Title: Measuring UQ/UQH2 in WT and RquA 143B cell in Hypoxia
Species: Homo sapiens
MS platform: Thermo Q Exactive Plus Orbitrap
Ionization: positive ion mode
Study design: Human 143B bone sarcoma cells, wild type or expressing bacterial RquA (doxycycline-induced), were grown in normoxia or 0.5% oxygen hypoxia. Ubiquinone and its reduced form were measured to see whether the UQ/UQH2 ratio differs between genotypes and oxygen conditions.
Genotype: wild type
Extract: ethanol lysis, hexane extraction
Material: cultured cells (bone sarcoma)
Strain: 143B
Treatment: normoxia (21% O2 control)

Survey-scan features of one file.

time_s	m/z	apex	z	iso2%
143	798.610	1.5e5	-	-
143	835.682	9.6e4	-	-
143	904.588	6.4e4	1	-
143	825.617	4.4e4	-	-
143	824.653	7.7e4	-	-
143	788.059	4.6e4	-	-
143	705.584	7.5e4	-	-
143	664.535	5.3e4	-	-
143	887.534	6.5e4	-	-
143	750.555	8.4e4	-	-
143	788.049	4.4e4	-	-
144	791.543	7.0e4	-	-
144	798.613	1.5e5	-	-
144	760.957	5.4e4	-	-
144	802.064	4.9e4	-	-
144	861.517	4.6e4	-	-
144	786.115	4.4e4	-	-
144	846.520	4.3e4	-	-
144	888.540	4.3e4	-	-
144	793.069	7.1e4	-	-
144	705.583	8.2e4	-	-
144	876.554	7.1e4	-	-
144	886.530	5.1e4	-	-
145	772.067	4.3e4	-	-
145	610.591	1.3e5	-	-
145	750.556	7.8e4	-	-
145	605.540	7.1e4	-	-
145	664.458	8.7e4	-	-
145	605.549	4.9e4	-	-
145	647.457	4.3e4	-	-
145	835.653	8.8e4	-	-
145	828.555	6.5e4	-	-
145	861.517	5.3e4	-	-
145	750.542	7.8e4	-	-
145	887.549	7.4e4	-	-
145	827.693	4.8e4	-	-
145	760.060	4.3e4	-	-
146	791.551	7.1e4	-	-
146	825.612	4.8e4	-	-
146	765.583	4.5e4	-	-
